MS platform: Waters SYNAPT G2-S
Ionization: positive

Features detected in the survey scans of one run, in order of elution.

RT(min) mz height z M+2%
2.23 948.082 2.9e3 - -
2.23 985.588 2.8e3 - -
2.23 980.084 2.8e3 1 -
2.23 792.692 2.8e3 - -
2.23 579.530 2.6e3 - -
2.23 749.520 2.5e3 - -
2.23 824.761 2.2e3 - -
2.23 630.227 2.2e3 - -
2.23 411.372 2.1e3 - -
2.23 724.520 1.9e3 - -
2.23 413.276 1.8e3 - -
2.25 805.695 5.4e3 - -
2.25 1007.845 3.8e3 - -
2.25 1024.618 3.7e3 - -
2.25 779.483 3.7e3 - -
2.25 313.272 3.7e3 - -
2.25 991.352 3.6e3 2 -
2.25 603.529 3.4e3 - -
2.25 814.502 3.3e3 - -
2.25 788.085 3.1e3 - -
2.25 823.509 3.0e3 - -
2.25 1002.862 2.6e3 - -
2.25 768.546 2.6e3 1 -
2.25 1007.593 2.5e3 - -
2.25 801.078 2.4e3 - -
2.25 1013.863 2.2e3 - -
2.25 763.215 2.1e3 - -
2.25 782.561 2.1e3 - -
2.25 1128.307 2.0e3 1 -
2.25 288.252 1.7e3 - -
2.25 621.393 1.6e3 - -
2.27 703.569 5.7e3 1 -
2.27 1013.640 4.0e3 - -
2.27 752.554 3.1e3 - -
2.27 797.093 3.1e3 - -
2.27 495.437 2.9e3 - -
2.27 696.431 2.8e3 - -
2.27 1035.632 2.7e3 - -
2.27 1040.616 2.6e3 - -
2.27 832.503 2.3e3 - -
2.27 578.519 2.3e3 - -
2.27 779.682 2.2e3 - -
2.27 1057.290 1.8e3 - -
2.27 309.277 1.4e3 - -
2.28 813.658 4.3e3 - -
2.28 627.532 3.5e3 - -
2.28 746.562 3.5e3 - -
2.28 618.148 2.6e3 - -
2.28 836.764 2.4e3 - -
2.28 780.702 2.3e3 - -
2.28 1024.367 2.1e3 2 -
2.28 744.558 2.1e3 - -
2.28 681.488 1.7e3 - -
2.28 904.687 1.7e3 - -
2.28 327.200 1.7e3 - -
2.28 610.574 1.4e3 - -
2.30 605.545 3.5e3 - -
2.30 331.237 1.8e3 - -
2.30 183.194 1.7e3 - -
2.32 724.216 2.2e3 - -
2.32 678.467 1.9e3 - -
2.32 188.070 1.8e3 - -
2.32 371.325 1.4e3 - -
2.33 346.309 3.1e3 - -
2.33 638.591 2.7e3 - -
2.33 120.081 2.5e3 - -
2.33 809.737 2.2e3 - -
2.33 318.278 1.6e3 - -
2.35 437.124 3.1e3 - -
2.35 332.656 2.4e3 - -
2.35 332.625 1.7e3 - -
2.35 675.197 1.5e3 - -
2.35 823.751 1.3e3 - -
2.35 253.109 1.3e3 - -
2.35 523.600 1.3e3 - -
2.37 297.158 4.0e3 - -
2.37 611.347 2.1e3 - -
2.37 289.096 2.0e3 - -
2.37 763.214 1.4e3 - -
2.37 485.356 1.2e3 - -
2.40 299.043 6.1e3 - -
2.40 122.081 3.3e3 - -
2.40 220.049 2.9e3 - -
2.40 717.162 1.6e3 - -
2.40 259.282 1.6e3 - -
2.40 765.379 1.2e3 - -
2.41 507.205 3.4e3 - -
2.41 794.543 1.6e3 - -
2.41 985.652 1.5e3 - -
2.41 699.404 1.3e3 - -
2.41 1102.728 1.3e3 - -
2.41 366.159 1.2e3 - -
2.43 505.207 4.9e3 - -
2.43 759.566 2.4e3 - -
2.43 365.276 2.2e3 - -
2.43 579.345 1.9e3 - -
2.43 1029.654 1.5e3 - -
2.43 357.238 1.4e3 - -
2.43 785.581 1.3e3 - -
2.43 929.472 1.2e3 - -
2.45 869.692 6.7e3 1 -
2.45 855.677 6.7e3 - -
2.45 827.646 5.6e3 - -
2.45 705.500 5.0e3 1 -
2.45 787.615 4.1e3 - -
2.45 497.233 3.8e3 - -
2.45 867.679 3.7e3 1 -
2.45 999.682 3.2e3 1 -
2.45 733.540 2.8e3 - -
2.45 802.633 2.7e3 - -
2.45 958.676 2.5e3 - -
2.45 775.603 2.4e3 - -
2.45 929.715 2.3e3 - -
2.45 943.696 2.3e3 - -
2.45 923.740 2.1e3 - -
2.45 567.326 1.9e3 - -
2.45 765.497 1.9e3 - -
2.45 605.284 1.6e3 - -
2.45 919.701 1.6e3 - -
2.45 292.078 1.5e3 - -
2.45 905.680 1.4e3 - -
2.45 831.486 1.3e3 - -
2.45 363.372 1.0e3 - -
2.47 429.238 5.9e3 - -
2.47 871.707 4.7e3 - -
2.47 437.311 4.5e3 - -
2.47 298.025 3.6e3 - -
2.47 859.699 3.1e3 - -
2.47 701.405 2.9e3 1 -
2.47 846.694 2.6e3 - -
2.47 585.285 2.6e3 - -
2.47 825.413 2.3e3 - -
2.47 437.204 2.2e3 - -
2.47 1077.217 2.2e3 - -
2.47 881.693 2.0e3 1 -
2.47 1015.670 2.0e3 1 -
2.47 925.619 2.0e3 1 -
2.47 913.465 1.8e3 1 -
2.47 793.537 1.7e3 - -
2.47 332.534 1.7e3 - -
2.47 401.264 1.7e3 - -
2.47 837.563 1.6e3 - -
2.47 1045.544 1.5e3 - -
2.48 853.164 5.6e3 1 80
2.48 521.307 2.4e3 - -
2.48 895.708 2.4e3 - -
2.48 403.107 2.3e3 - -
2.48 693.333 2.1e3 - -
2.48 458.273 2.1e3 - -
2.48 957.491 2.0e3 - -
2.48 389.093 1.9e3 - -
2.48 1101.720 1.9e3 - -
2.48 379.171 1.9e3 - -
2.48 649.310 1.8e3 - -
2.48 695.427 1.8e3 - -
2.48 617.437 1.6e3 - -
2.48 457.320 1.3e3 - -
2.48 851.637 1.2e3 - -
2.48 973.498 1.2e3 - -
2.48 1150.235 1.0e3 - -
2.48 853.433 1.0e3 - -
2.50 112.896 6.2e3 - -
2.50 220.901 5.1e3 - -
2.50 1001.200 3.4e3 1 87
2.50 114.893 3.2e3 - -
2.50 707.126 2.9e3 - -
2.50 178.873 2.7e3 - -
2.50 364.873 2.4e3 - -
2.50 378.889 2.3e3 - -
2.50 693.057 1.9e3 - -
2.50 781.385 1.8e3 - -
2.50 421.182 1.6e3 - -
2.50 542.562 1.2e3 - -
2.52 927.183 4.5e3 1 77
2.52 706.129 2.6e3 - -
2.52 897.723 2.5e3 - -
2.52 869.438 1.9e3 1 -
2.52 673.336 1.9e3 - -
2.52 881.586 1.8e3 - -
2.52 811.514 1.7e3 - -
2.52 589.405 1.7e3 - -
2.52 897.455 1.7e3 - -
2.52 1075.220 1.6e3 - -
2.52 523.301 1.6e3 - -
2.52 707.478 1.6e3 - -
2.52 680.400 1.6e3 - -
2.52 869.551 1.4e3 - -
2.52 971.649 1.3e3 - -
2.52 826.419 1.1e3 - -
2.52 377.154 1.1e3 - -
2.53 268.999 4.6e3 - -
2.53 818.663 3.1e3 1 -
2.53 310.213 2.1e3 - -
2.53 737.361 2.0e3 - -
2.53 753.472 1.7e3 - -
2.53 268.002 1.5e3 - -
2.53 463.326 1.5e3 - -
2.53 735.525 1.3e3 - -
2.53 692.486 1.3e3 - -
2.53 924.742 1.3e3 - -
2.53 335.147 1.2e3 - -
2.53 743.442 1.2e3 - -
2.53 776.571 1.0e3 - -
2.55 1099.237 3.7e3 1 -
2.55 731.531 3.2e3 - -
2.55 745.542 3.0e3 - -
2.55 720.517 2.4e3 - -
2.55 445.289 2.0e3 - -
2.55 896.713 1.8e3 - -
2.55 971.725 1.6e3 - -
2.55 718.520 1.4e3 - -
2.55 921.717 1.3e3 - -
2.55 1061.547 1.3e3 - -
2.55 696.431 9.8e2 - -
2.57 1013.664 4.9e3 - -
2.57 813.629 4.7e3 1 -
2.57 798.536 3.7e3 - -
2.57 499.104 3.5e3 - -
2.57 828.650 3.3e3 - -
2.57 853.659 3.2e3 - -
2.57 839.645 3.1e3 - -
2.57 799.612 2.1e3 - -
2.57 485.300 2.1e3 - -
2.57 363.067 2.0e3 - -
2.57 1001.519 1.6e3 - -
2.57 944.697 1.5e3 - -
2.57 809.409 1.5e3 - -
2.57 430.242 1.5e3 - -
2.57 347.181 1.4e3 - -
2.57 634.173 1.3e3 - -
2.57 664.456 1.2e3 - -
2.57 774.583 1.2e3 - -
2.57 853.557 1.1e3 - -
2.57 860.698 1.1e3 - -
2.57 787.458 1.0e3 - -
2.59 801.630 5.7e3 - -
2.59 845.688 5.6e3 - -
2.59 857.691 5.0e3 1 -
2.59 156.042 4.1e3 - -
2.59 787.604 3.5e3 - -
2.59 883.705 3.4e3 1 78
2.59 323.072 2.9e3 - -
2.59 1059.277 2.5e3 - -
2.59 872.709 2.0e3 - -
2.59 703.502 1.9e3 - -
2.59 633.431 1.7e3 - -
2.59 692.477 1.6e3 - -
2.59 893.687 1.5e3 - -
2.59 1145.748 1.5e3 - -
2.59 809.537 1.4e3 - -
2.59 833.665 1.3e3 - -
2.59 689.481 1.3e3 - -
2.59 805.642 1.2e3 - -
2.59 959.681 9.6e2 - -
2.59 149.024 9.5e2 - -
2.60 803.644 5.5e3 - -
2.60 957.673 3.0e3 - -
2.60 747.545 2.7e3 1 -
2.60 372.346 1.9e3 - -
2.60 724.219 1.5e3 - -
2.60 761.389 1.5e3 - -
2.60 917.693 1.4e3 - -
2.60 183.194 1.4e3 - -
2.60 793.529 1.2e3 - -
2.60 214.253 1.1e3 - -
2.60 765.383 1.0e3 - -
2.60 313.273 9.4e2 - -
2.60 665.420 8.5e2 - -
2.62 789.624 4.1e3 1 -
2.62 691.487 3.7e3 - -
2.62 856.680 3.5e3 - -
2.62 1014.667 3.0e3 - -
2.62 405.222 2.2e3 - -
2.62 985.686 2.2e3 - -
2.62 749.513 1.7e3 - -
2.62 717.363 1.6e3 - -
2.62 118.086 1.6e3 - -
2.62 1057.689 1.6e3 - -
2.62 272.258 1.6e3 - -
2.62 1189.773 1.4e3 - -
2.62 788.471 9.6e2 - -
2.64 164.128 5.9e3 - -
2.64 191.023 5.3e3 - -
2.64 1117.329 5.0e3 1 -
2.64 131.002 3.7e3 - -
2.64 233.078 2.0e3 - -
2.64 738.233 2.0e3 - -
2.64 638.591 1.8e3 - -
2.64 925.615 1.8e3 - -
2.64 229.154 1.6e3 - -
2.64 561.258 1.5e3 - -
2.64 910.251 1.4e3 - -
2.64 114.067 1.2e3 - -
2.64 479.275 1.1e3 - -
2.65 194.138 6.4e3 - -
2.65 719.518 4.3e3 - -
2.65 677.473 2.7e3 - -
2.65 969.639 2.3e3 - -
2.65 204.112 1.7e3 - -
2.65 1001.683 1.7e3 - -
2.65 930.716 1.5e3 - -
2.65 327.200 1.5e3 - -
2.65 133.086 1.4e3 - -
2.71 762.908 6.5e3 - -
2.71 730.891 6.1e3 - -
2.71 694.921 4.4e3 - -
2.71 830.893 4.3e3 - -
2.71 1096.879 4.0e3 - -
2.71 1062.886 3.3e3 - -
2.71 544.932 2.9e3 - -
2.73 776.923 6.1e3 - -
2.73 991.415 5.4e3 - -
2.73 858.925 5.4e3 - -
2.75 998.424 6.2e3 - -
2.75 844.911 6.2e3 - -
2.75 872.942 4.5e3 - -
2.75 1008.916 4.4e3 - -
2.75 770.956 3.8e3 - -
2.75 1090.920 3.4e3 - -
2.75 1023.920 2.8e3 - -
2.75 722.952 2.5e3 - -
2.75 941.915 2.4e3 - -
2.75 620.967 2.0e3 - -
2.77 920.947 6.5e3 - -
2.77 524.951 6.4e3 - -
2.77 476.945 6.4e3 - -
2.77 1124.907 6.4e3 1 -
2.77 1110.894 6.3e3 - -
2.77 592.938 6.1e3 - -
2.77 606.953 5.9e3 - -
2.77 790.940 5.7e3 - -
2.77 688.955 5.7e3 - -
2.77 946.887 5.5e3 - -
2.77 926.913 5.3e3 - -
2.77 708.935 4.8e3 - -
2.77 408.958 4.3e3 - -
2.77 912.897 4.1e3 - -
2.77 1014.875 4.1e3 - -
2.77 538.965 3.2e3 - -
2.77 490.960 3.1e3 - -
2.77 1130.872 3.1e3 - -
2.77 626.934 3.0e3 - -
2.77 456.963 3.0e3 - -
2.77 494.971 2.9e3 - -
2.77 352.958 2.6e3 - -
2.77 558.947 2.5e3 - -
2.77 612.918 2.1e3 - -
2.77 478.944 1.9e3 - -
2.79 728.912 6.4e3 - -
2.79 796.899 5.9e3 - -
2.79 394.942 5.8e3 - -
2.79 442.947 5.6e3 - -
2.79 120.966 5.4e3 - -
2.79 510.935 5.4e3 - -
2.79 864.885 4.8e3 - -
2.79 374.961 4.3e3 - -
2.79 428.932 3.9e3 - -
2.79 188.954 3.8e3 - -
2.79 646.909 3.6e3 - -
2.79 578.922 3.5e3 - -
2.80 316.953 3.7e3 - -
2.80 248.966 3.7e3 - -
2.80 135.003 3.4e3 - -
2.80 427.176 3.2e3 - -
2.80 106.951 2.6e3 - -
2.80 389.249 1.5e3 - -
2.82 144.928 6.3e3 - -
2.82 365.276 4.0e3 - -
2.82 393.305 3.5e3 - -
2.82 217.104 3.0e3 - -
2.82 1081.258 2.2e3 - -
2.82 304.099 2.1e3 - -
2.82 817.655 1.7e3 - -
2.82 140.069 1.6e3 - -
2.82 570.594 1.3e3 - -
2.84 315.017 6.2e3 - -
2.84 230.051 5.1e3 - -
2.84 413.264 3.9e3 - -
2.84 441.296 3.7e3 - -
2.84 208.069 3.1e3 - -
2.84 348.325 2.7e3 - -
2.84 212.237 2.5e3 - -
2.84 694.628 2.4e3 - -
2.84 999.684 2.3e3 1 -
2.84 691.488 2.3e3 - -
2.84 869.694 2.2e3 - -
2.84 236.149 2.0e3 - -
2.84 734.532 1.7e3 - -
2.84 522.595 1.6e3 - -
2.84 312.361 1.5e3 - -
2.84 673.334 1.4e3 - -
2.84 213.005 1.4e3 - -
2.84 1001.515 1.2e3 - -
2.84 1045.540 1.1e3 - -
2.84 929.183 1.0e3 - -
2.84 463.265 1.0e3 - -
2.84 1177.629 6.2e2 - -
2.85 457.269 5.4e3 1 -
2.85 829.661 4.8e3 1 -
2.85 429.239 4.4e3 1 -
